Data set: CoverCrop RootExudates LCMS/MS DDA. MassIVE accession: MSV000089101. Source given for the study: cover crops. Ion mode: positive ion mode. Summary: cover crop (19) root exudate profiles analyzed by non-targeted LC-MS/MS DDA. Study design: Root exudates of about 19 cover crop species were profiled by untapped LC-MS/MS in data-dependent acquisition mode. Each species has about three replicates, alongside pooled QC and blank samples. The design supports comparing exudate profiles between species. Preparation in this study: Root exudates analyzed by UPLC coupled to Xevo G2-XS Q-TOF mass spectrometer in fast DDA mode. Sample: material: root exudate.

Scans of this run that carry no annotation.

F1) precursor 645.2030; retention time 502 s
  128.060 10
  215.093 14
  215.099 36
  216.087 10
  247.103 12
  248.079 10
  265.109 100
  277.078 19
  327.173 10
  342.182 36
  413.120 14
  413.141 14
  471.173 11
  541.179 13

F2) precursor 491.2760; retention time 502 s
  229.111 19
  275.211 20
  290.117 23
  291.160 63
  299.170 26
  319.156 76
  319.236 19
  351.185 100
  355.202 28
  405.172 23
  449.262 39
  473.290 24
  474.133 20
  482.765 21

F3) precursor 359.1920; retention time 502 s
  107.093 44
  131.079 31
  145.091 32
  157.113 31
  160.088 100
  177.087 37
  217.095 38
  243.136 32
  255.186 38
  301.176 37
  319.159 35
  319.199 32
  341.209 35
  359.188 71

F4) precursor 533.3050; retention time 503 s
  147.123 66
  149.100 64
  184.075 62
  185.154 87
  210.145 60
  226.130 55
  252.802 53
  320.153 89
  377.158 62
  384.464 53
  443.269 79
  488.043 100
  491.288 70
  520.963 64

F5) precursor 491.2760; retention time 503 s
  173.081 22
  190.168 15
  249.032 22
  258.145 17
  263.174 14
  319.149 28
  319.160 33
  323.175 15
  337.123 17
  351.189 100
  383.196 15
  431.245 14
  433.259 25
  473.231 15

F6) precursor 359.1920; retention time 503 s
  97.055 29
  108.066 62
  115.080 24
  119.090 47
  146.035 32
  149.029 26
  163.075 41
  249.161 26
  275.215 36
  301.174 42
  317.219 56
  319.231 100
  330.218 25
  344.094 24

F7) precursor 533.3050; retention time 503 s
  110.019 61
  116.133 59
  158.080 48
  219.109 48
  290.212 63
  294.242 54
  306.202 80
  341.201 54
  360.133 52
  391.093 100
  410.148 67
  445.310 57
  469.043 61
  471.320 50

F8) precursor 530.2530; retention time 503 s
  149.022 18
  226.178 11
  265.111 19
  266.117 15
  305.141 9
  306.210 100
  338.035 11
  344.228 9
  359.171 14
  371.128 12
  431.245 10
  444.985 14
  458.817 13
  482.205 13

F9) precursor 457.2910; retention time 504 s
  130.032 44
  145.103 41
  183.070 37
  209.086 64
  235.108 76
  258.183 37
  293.155 100
  317.054 43
  341.171 64
  385.197 76
  389.234 54
  397.171 56
  417.133 46
  457.289 90

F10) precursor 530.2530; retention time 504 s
  95.097 21
  208.181 42
  249.186 16
  256.147 15
  261.093 18
  261.145 15
  265.108 32
  306.179 15
  306.207 85
  307.209 19
  349.112 19
  458.148 20
  489.235 16
  530.254 100

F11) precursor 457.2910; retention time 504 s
  81.072 49
  133.107 98
  189.028 48
  196.176 72
  207.066 48
  212.126 64
  227.985 54
  322.157 75
  327.172 100
  334.855 67
  413.127 59
  414.270 90
  417.243 54
  417.316 67

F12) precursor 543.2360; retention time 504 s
  166.095 11
  185.152 13
  186.160 29
  189.064 12
  207.066 17
  265.104 100
  265.122 24
  273.192 11
  276.202 12
  319.184 18
  400.783 12
  433.148 12
  485.220 23
  525.270 14

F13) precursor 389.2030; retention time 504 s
  88.085 34
  121.101 42
  185.136 40
  205.114 52
  220.124 45
  249.188 36
  251.129 100
  253.164 70
  270.252 37
  271.219 37
  273.140 48
  291.153 37
  300.282 36
  389.204 47

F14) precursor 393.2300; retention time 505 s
  125.058 42
  205.112 59
  263.027 86
  269.166 45
  295.149 49
  306.152 58
  317.106 49
  319.141 38
  325.850 44
  343.097 52
  353.212 100
  375.255 63
  377.343 34
  393.229 74

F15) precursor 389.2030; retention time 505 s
  83.091 47
  147.061 51
  150.132 54
  161.144 72
  179.053 50
  203.108 71
  213.136 68
  220.130 49
  244.066 43
  270.258 53
  320.979 61
  329.173 100
  348.204 61
  349.158 50

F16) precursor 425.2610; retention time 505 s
  125.072 7
  137.076 7
  161.139 12
  204.188 8
  215.089 100
  216.088 13
  216.104 17
  217.096 7
  217.112 13
  236.175 13
  265.050 22
  322.249 10
  343.131 16
  389.233 9

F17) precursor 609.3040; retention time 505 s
  277.111 32
  324.170 100
  333.222 32
  337.174 48
  347.738 78
  355.067 42
  371.136 42
  384.074 30
  395.168 30
  448.208 34
  465.251 41
  522.287 34
  530.300 41
  530.400 45

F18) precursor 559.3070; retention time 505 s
  105.076 83
  210.189 69
  213.175 60
  237.165 68
  249.115 68
  265.108 100
  270.212 72
  279.152 58
  323.153 68
  419.246 54
  499.969 58
  501.130 86
  541.324 54
  542.317 55

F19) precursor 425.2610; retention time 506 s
  105.071 14
  121.071 12
  135.126 16
  168.099 13
  200.967 16
  203.104 19
  210.182 12
  215.081 32
  215.092 100
  216.087 18
  257.161 18
  343.094 12
  343.133 57
  343.177 18

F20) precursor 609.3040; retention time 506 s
  106.048 52
  124.090 52
  146.093 64
  207.069 100
  279.128 56
  316.155 84
  339.266 96
  398.204 50
  413.165 74
  454.962 62
  580.294 68
  581.283 56
  592.365 80
  600.319 78

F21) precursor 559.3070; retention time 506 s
  80.054 66
  149.030 100
  175.063 51
  233.132 45
  265.130 78
  309.177 51
  373.129 97
  431.212 66
  443.282 48
  486.216 46
  500.345 51
  501.278 51
  502.258 77
  523.284 49

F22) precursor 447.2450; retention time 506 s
  71.031 46
  153.063 59
  182.085 49
  191.104 48
  251.140 44
  291.161 71
  306.149 49
  330.173 100
  358.351 44
  359.259 78
  367.158 57
  401.115 59
  406.195 52
  407.255 81

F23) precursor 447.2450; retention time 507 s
  130.077 41
  211.139 35
  223.072 33
  233.119 39
  245.125 30
  277.141 34
  299.210 31
  359.226 45
  377.189 32
  385.274 52
  389.221 43
  390.243 55
  403.288 100
  430.266 32

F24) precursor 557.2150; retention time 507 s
  90.981 55
  111.074 50
  143.036 70
  182.111 58
  207.068 52
  249.105 100
  261.220 50
  265.114 58
  267.097 47
  293.992 57
  345.216 55
  351.216 57
  397.080 65
  540.262 47

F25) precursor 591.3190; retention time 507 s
  88.035 44
  255.095 76
  314.213 55
  351.222 99
  357.209 56
  425.015 65
  451.244 44
  469.268 100
  503.326 45
  533.331 61
  545.238 50
  546.441 53
  556.257 73
  559.188 44

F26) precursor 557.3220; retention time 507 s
  147.125 18
  167.117 16
  171.013 19
  185.154 19
  188.051 24
  276.101 23
  277.219 32
  296.117 16
  339.062 50
  342.119 33
  373.110 17
  510.300 18
  538.378 16
  557.319 100

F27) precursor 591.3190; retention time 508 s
  119.086 62
  194.098 66
  319.212 56
  351.205 72
  364.192 66
  375.236 60
  483.740 54
  503.327 64
  508.283 68
  533.335 54
  550.939 100
  551.176 66
  551.195 62
  572.514 56

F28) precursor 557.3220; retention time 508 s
  219.075 9
  233.168 14
  291.159 9
  355.217 9
  395.235 9
  418.816 26
  436.102 24
  489.330 9
  497.227 9
  515.212 9
  516.261 12
  528.294 20
  548.762 11
  557.324 100

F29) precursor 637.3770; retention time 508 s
  121.062 68
  149.021 70
  151.079 80
  160.079 70
  180.083 92
  214.089 72
  235.074 70
  356.247 70
  376.086 100
  398.127 70
  428.065 98
  509.884 75
  556.992 100
  596.375 80

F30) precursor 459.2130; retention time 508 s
  135.083 24
  149.017 13
  149.025 34
  149.035 16
  177.128 11
  191.071 18
  207.071 100
  207.080 20
  258.190 18
  272.981 11
  321.882 12
  337.121 36
  383.234 15
  459.217 34

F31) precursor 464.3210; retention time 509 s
  81.072 28
  107.090 32
  121.033 51
  135.115 100
  149.138 39
  153.124 34
  239.156 33
  263.167 24
  277.126 46
  331.216 22
  379.168 31
  404.251 33
  407.113 25
  447.297 38

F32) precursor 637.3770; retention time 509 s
  131.068 25
  151.073 22
  180.088 34
  208.072 100
  224.011 28
  311.130 26
  327.196 23
  329.106 31
  351.232 27
  468.362 24
  484.156 22
  555.250 34
  597.306 46
  608.319 45

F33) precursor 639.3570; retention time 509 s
  89.064 9
  121.068 8
  131.090 10
  133.081 8
  134.111 8
  269.158 17
  311.126 45
  327.104 8
  402.147 12
  599.263 100
  599.292 24
  600.271 7
  602.775 7
  630.875 17

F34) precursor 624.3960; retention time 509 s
  127.070 48
  149.030 65
  181.093 100
  229.049 62
  337.232 77
  337.249 52
  358.168 50
  398.291 48
  404.069 48
  437.237 48
  524.261 54
  577.278 69
  606.214 54
  615.877 54

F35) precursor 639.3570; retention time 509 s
  89.062 8
  121.060 6
  133.086 8
  194.092 9
  195.066 7
  291.198 7
  311.124 60
  311.135 43
  580.349 8
  599.264 100
  599.288 33
  600.273 9
  600.293 7
  639.365 24

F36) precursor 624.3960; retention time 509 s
  112.112 35
  171.084 39
  177.162 34
  207.059 41
  270.059 41
  271.130 62
  276.160 100
  279.090 38
  319.100 38
  393.169 38
  441.201 34
  445.335 42
  583.282 36
  607.327 78

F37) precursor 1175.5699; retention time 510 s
  142.943 29
  599.261 50
  699.869 97
  808.944 32
  827.343 29
  881.555 33
  887.390 100
  888.411 36
  910.412 64
  993.436 54
  1130.386 40
  1154.821 33
  1161.791 33
  1171.150 36

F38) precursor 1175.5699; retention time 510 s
  277.073 9
  599.242 9
  601.147 9
  781.522 12
  783.356 10
  887.400 34
  887.449 18
  907.958 12
  954.864 17
  972.981 10
  1041.534 12
  1043.521 11
  1075.946 11
  1175.564 100

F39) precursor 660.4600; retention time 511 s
  105.075 15
  117.090 100
  175.125 15
  175.142 46
  176.134 15
  185.156 14
  311.132 21
  321.222 16
  351.227 15
  407.321 18
  436.120 17
  579.294 29
  619.208 18
  629.245 15

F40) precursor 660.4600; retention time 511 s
  117.088 25
  117.096 100
  175.133 67
  175.141 21
  185.154 35
  233.179 35
  242.895 34
  265.162 20
  351.210 40
  388.986 21
  557.221 17
  578.306 18
  619.194 39
  620.181 21

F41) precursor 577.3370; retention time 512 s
  187.135 52
  211.066 62
  224.177 63
  269.193 50
  301.086 43
  330.848 61
  333.200 51
  335.240 90
  351.219 100
  376.222 66
  416.266 67
  432.252 52
  503.304 52
  535.842 41

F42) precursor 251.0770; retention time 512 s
  91.060 87
  97.069 32
  109.065 48
  115.054 39
  117.073 66
  127.063 51
  129.071 51
  135.042 60
  135.051 41
  135.084 33
  143.055 100
  169.110 36
  180.091 34
  182.095 36

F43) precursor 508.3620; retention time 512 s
  89.064 17
  130.089 28
  135.115 100
  175.157 19
  177.110 20
  191.182 31
  195.122 29
  201.103 17
  220.879 18
  225.089 21
  255.151 31
  266.228 25
  402.955 18
  424.209 19

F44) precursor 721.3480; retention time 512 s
  247.110 11
  293.230 12
  311.127 13
  311.138 10
  465.222 17
  474.182 29
  499.154 12
  502.242 10
  552.765 12
  553.288 9
  637.169 12
  639.237 11
  704.283 12
  721.356 100

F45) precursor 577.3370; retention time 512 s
  200.129 41
  217.120 52
  227.099 48
  280.174 45
  281.297 58
  288.171 46
  320.209 62
  339.145 63
  348.175 52
  373.225 39
  400.729 100
  443.216 58
  444.206 38
  466.240 38

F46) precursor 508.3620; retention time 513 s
  83.088 45
  135.113 100
  135.121 94
  175.157 69
  191.176 50
  195.124 53
  195.132 55
  210.086 62
  224.954 35
  226.104 36
  265.110 35
  289.171 37
  421.368 36
  467.369 75

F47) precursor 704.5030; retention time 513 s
  59.054 27
  117.083 14
  117.092 100
  175.130 36
  184.208 9
  233.179 14
  291.228 15
  328.115 11
  349.273 11
  400.910 8
  414.189 14
  448.268 9
  466.340 9
  629.021 15

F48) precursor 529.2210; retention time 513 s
  247.123 43
  247.134 91
  265.112 82
  266.106 59
  337.262 56
  342.197 41
  381.252 43
  417.154 59
  460.721 56
  469.232 43
  470.252 100
  489.236 53
  511.043 44
  529.224 60

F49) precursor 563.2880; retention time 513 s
  153.034 18
  283.100 27
  289.135 35
  330.122 30
  351.211 100
  353.232 18
  392.142 18
  400.217 18
  431.199 18
  437.156 22
  441.787 18
  485.387 39
  517.247 26
  563.284 51

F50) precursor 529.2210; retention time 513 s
  123.073 23
  189.055 45
  247.138 29
  265.113 26
  379.191 37
  413.136 25
  448.320 33
  449.652 34
  469.226 24
  471.343 34
  472.209 24
  489.128 24
  512.301 45
  529.223 100

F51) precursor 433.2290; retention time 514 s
  128.965 21
  209.101 23
  246.108 16
  263.098 31
  280.112 17
  311.235 19
  331.185 25
  344.271 24
  351.183 30
  364.999 21
  374.287 21
  377.126 17
  393.200 28
  433.227 100

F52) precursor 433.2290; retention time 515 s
  191.136 46
  248.142 77
  249.103 53
  261.147 59
  272.154 100
  275.169 49
  319.191 45
  320.202 55
  333.150 66
  357.213 41
  373.229 53
  373.289 50
  392.232 55
  392.262 69

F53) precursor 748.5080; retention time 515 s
  59.052 26
  115.073 27
  117.087 45
  117.093 58
  175.133 100
  175.145 34
  234.188 30
  273.081 27
  401.205 31
  523.409 26
  632.249 40
  666.290 47
  740.412 75
  748.507 40

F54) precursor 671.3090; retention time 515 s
  209.066 30
  284.107 41
  349.192 38
  349.205 46
  383.199 32
  383.218 34
  440.140 43
  466.236 47
  511.186 32
  512.215 33
  576.700 29
  636.281 96
  652.990 100
  663.817 29

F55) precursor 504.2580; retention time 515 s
  136.064 13
  211.061 13
  271.139 30
  275.169 31
  303.164 53
  321.173 16
  331.144 11
  331.155 11
  335.186 24
  336.197 13
  363.180 100
  363.194 23
  460.221 14
  477.274 13

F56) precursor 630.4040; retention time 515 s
  101.061 100
  133.085 26
  265.107 20
  359.198 20
  411.093 21
  449.301 21
  492.266 28
  523.366 28
  545.266 20
  549.291 22
  560.285 28
  586.307 42
  595.244 29
  602.308 21

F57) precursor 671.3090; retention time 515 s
  117.059 83
  312.159 26
  323.184 33
  341.979 26
  349.200 100
  405.105 28
  418.204 77
  447.255 35
  452.231 36
  452.260 30
  512.222 60
  551.381 29
  558.366 26
  584.989 46

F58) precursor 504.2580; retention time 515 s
  100.119 24
  133.085 25
  275.166 61
  303.157 70
  303.172 61
  331.152 50
  335.185 69
  335.199 39
  359.287 21
  363.170 37
  363.183 100
  447.278 33
  463.269 43
  477.250 27

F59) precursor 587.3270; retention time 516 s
  160.138 100
  177.053 65
  193.135 50
  236.185 40
  237.065 42
  275.132 41
  277.142 32
  288.136 39
  339.157 32
  371.211 36
  445.269 32
  542.341 52
  558.788 50
  570.345 33

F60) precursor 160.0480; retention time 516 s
  77.040 12
  78.050 19
  89.039 32
  90.045 8
  90.051 21
  102.048 38
  102.055 14
  117.058 100
  117.068 17
  128.050 17
  128.056 15
  129.058 31
  129.066 12
  145.060 8

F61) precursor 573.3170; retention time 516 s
  181.056 43
  263.125 14
  289.189 21
  309.292 23
  324.203 27
  350.272 17
  357.177 18
  382.109 14
  390.038 14
  453.356 15
  485.319 16
  492.180 15
  534.253 16
  573.321 100

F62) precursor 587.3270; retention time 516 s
  101.062 18
  133.094 19
  183.073 13
  191.118 14
  267.081 11
  278.128 12
  281.044 10
  302.061 10
  306.103 11
  316.991 17
  355.119 12
  450.206 18
  529.226 14
  587.330 100

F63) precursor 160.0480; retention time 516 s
  89.038 22
  90.044 23
  90.049 29
  101.039 29
  102.041 15
  102.047 54
  103.044 26
  117.056 100
  117.061 47
  118.069 18
  128.050 37
  128.058 20
  129.059 63
  145.054 22

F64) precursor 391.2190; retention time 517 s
  155.092 81
  175.019 44
  177.089 45
  183.121 39
  224.117 48
  246.151 41
  261.163 50
  264.156 42
  279.157 45
  281.035 42
  303.233 86
  329.254 100
  332.201 48
  348.178 80

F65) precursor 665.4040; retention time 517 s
  171.165 32
  209.075 13
  217.041 19
  316.125 29
  336.189 13
  344.133 16
  375.752 18
  377.967 13
  385.202 14
  405.191 17
  426.201 12
  441.142 14
  508.276 16
  665.408 100

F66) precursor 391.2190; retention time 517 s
  120.099 63
  149.032 68
  175.009 50
  234.932 51
  235.114 63
  235.176 94
  251.125 58
  253.163 100
  260.115 57
  308.205 50
  315.188 71
  331.232 56
  346.264 81
  373.238 77

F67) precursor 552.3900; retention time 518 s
  133.081 32
  135.115 100
  165.048 32
  177.110 62
  191.188 35
  195.125 31
  216.142 55
  237.993 35
  271.077 45
  327.197 92
  348.174 30
  371.223 30
  493.273 32
  506.282 30

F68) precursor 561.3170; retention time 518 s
  83.049 81
  105.044 70
  227.033 52
  233.136 50
  251.128 100
  275.095 68
  306.091 49
  315.171 47
  359.800 84
  432.143 56
  444.233 53
  521.300 50
  523.332 55
  543.329 84

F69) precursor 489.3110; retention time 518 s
  96.049 22
  110.038 16
  127.081 15
  164.083 15
  211.180 14
  279.174 18
  307.230 14
  351.224 21
  363.150 14
  375.296 100
  376.305 45
  376.323 16
  391.204 16
  415.255 15

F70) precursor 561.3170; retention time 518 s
  145.110 27
  175.123 32
  184.073 20
  207.065 21
  227.132 24
  249.120 33
  251.130 30
  287.154 30
  292.190 25
  309.193 24
  406.192 23
  480.199 21
  535.784 35
  561.313 100

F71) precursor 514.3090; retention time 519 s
  77.042 43
  133.086 51
  149.026 51
  167.106 42
  168.152 41
  260.124 50
  262.150 58
  265.119 52
  293.162 100
  300.117 72
  352.259 84
  370.146 51
  429.199 99
  454.334 46

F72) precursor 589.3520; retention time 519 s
  127.109 9
  153.099 7
  252.056 9
  279.144 8
  279.161 37
  307.244 9
  333.206 100
  374.192 7
  388.030 14
  440.275 6
  463.067 11
  494.273 15
  529.237 8
  530.254 9

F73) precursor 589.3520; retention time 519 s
  206.158 29
  237.133 22
  273.205 21
  279.155 38
  297.134 30
  312.202 19
  333.206 100
  334.209 26
  352.229 27
  353.223 20
  459.663 19
  470.356 19
  524.228 34
  532.294 24

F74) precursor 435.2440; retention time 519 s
  98.979 53
  123.084 75
  135.088 66
  136.004 81
  153.088 46
  157.087 51
  221.973 46
  231.145 59
  233.112 51
  236.110 100
  280.090 53
  357.238 73
  378.218 47
  417.296 51

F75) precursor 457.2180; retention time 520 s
  153.094 27
  213.137 22
  227.144 30
  245.156 61
  259.175 16
  273.144 18
  273.162 34
  277.172 18
  277.187 23
  287.168 15
  305.179 100
  306.190 14
  411.295 22
  457.217 17

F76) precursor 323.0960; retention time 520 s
  95.084 76
  125.060 65
  139.113 76
  155.111 76
  159.124 100
  175.107 97
  211.144 73
  226.066 73
  227.178 78
  233.189 81
  237.104 84
  244.110 78
  260.252 97
  283.165 100

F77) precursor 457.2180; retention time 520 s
  218.982 15
  245.144 11
  245.156 85
  246.166 23
  273.147 34
  277.183 58
  277.201 12
  278.180 11
  288.176 20
  305.177 100
  315.162 12
  321.074 13
  333.177 32
  347.186 13

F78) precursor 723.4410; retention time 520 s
  319.081 3
  323.129 4
  343.138 3
  391.183 3
  407.810 3
  423.203 4
  427.145 4
  618.157 3
  639.241 6
  665.359 3
  665.405 3
  682.953 3
  693.312 3
  723.449 100

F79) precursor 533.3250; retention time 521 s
  214.181 12
  229.052 17
  244.123 12
  249.150 20
  276.208 15
  289.171 11
  321.173 15
  335.230 12
  351.212 43
  353.231 13
  358.776 25
  428.237 12
  515.330 17
  533.319 100

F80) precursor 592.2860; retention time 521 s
  125.137 38
  228.134 100
  319.185 28
  331.121 39
  336.166 64
  374.271 27
  374.968 30
  386.279 32
  404.282 29
  533.193 45
  546.237 40
  551.226 51
  551.320 47
  574.201 35

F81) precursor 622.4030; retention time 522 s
  130.054 54
  207.065 66
  265.121 61
  275.043 44
  301.102 90
  305.206 42
  317.148 56
  344.142 49
  399.186 46
  455.207 44
  526.173 42
  572.789 56
  577.155 42
  605.682 100

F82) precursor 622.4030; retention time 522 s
  126.079 48
  132.077 34
  246.069 39
  251.100 34
  265.111 34
  292.212 37
  295.189 51
  303.171 34
  376.125 41
  515.276 37
  537.237 37
  563.256 42
  593.984 55
  614.284 100

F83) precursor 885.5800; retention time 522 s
  207.078 5
  482.911 4
  517.170 4
  587.892 5
  636.713 5
  650.172 5
  761.277 6
  842.800 5
  853.679 7
  862.113 4
  872.028 5
  872.150 6
  877.923 8
  885.570 100

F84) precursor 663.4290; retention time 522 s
  235.142 16
  277.145 25
  281.108 20
  335.224 24
  349.182 16
  351.208 22
  353.226 100
  353.241 29
  354.257 19
  380.218 16
  418.019 16
  530.810 18
  601.290 20
  628.233 16

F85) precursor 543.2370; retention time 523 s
  99.081 29
  101.062 27
  149.033 37
  172.918 26
  199.972 30
  208.114 100
  265.107 54
  289.151 27
  297.230 51
  327.173 40
  335.185 33
  416.282 32
  508.268 27
  534.251 28

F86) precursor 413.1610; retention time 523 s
  80.055 53
  150.039 40
  201.135 43
  257.132 45
  290.148 34
  296.107 100
  297.121 40
  303.122 45
  309.119 49
  329.960 36
  367.249 61
  367.264 40
  373.196 46
  373.237 55

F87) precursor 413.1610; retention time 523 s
  85.032 65
  133.106 100
  187.069 94
  217.089 56
  245.153 54
  247.216 65
  250.132 94
  297.035 75
  304.194 54
  314.141 56
  360.230 96
  373.176 83
  373.192 69
  373.219 85

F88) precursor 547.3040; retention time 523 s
  261.232 35
  262.186 34
  339.137 42
  358.184 42
  487.306 45
  501.408 36
  511.334 94
  515.251 37
  515.268 48
  516.227 47
  526.263 100
  529.302 38
  530.319 47
  547.299 96

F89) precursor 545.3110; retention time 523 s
  147.049 63
  163.118 42
  174.074 47
  195.146 81
  229.173 42
  264.128 60
  321.673 65
  362.173 50
  363.161 39
  405.223 52
  439.157 44
  456.757 100
  515.274 68
  527.245 50

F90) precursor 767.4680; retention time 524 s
  137.048 2
  159.139 3
  293.212 3
  322.217 2
  369.114 3
  387.263 3
  431.178 5
  451.226 3
  478.116 3
  498.675 2
  548.168 2
  724.903 3
  751.391 6
  767.479 100

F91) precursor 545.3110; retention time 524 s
  93.077 96
  105.076 71
  121.067 100
  132.109 74
  133.086 57
  148.078 49
  192.990 71
  287.133 57
  303.927 44
  430.215 47
  443.228 50
  486.315 74
  505.218 55
  515.266 99
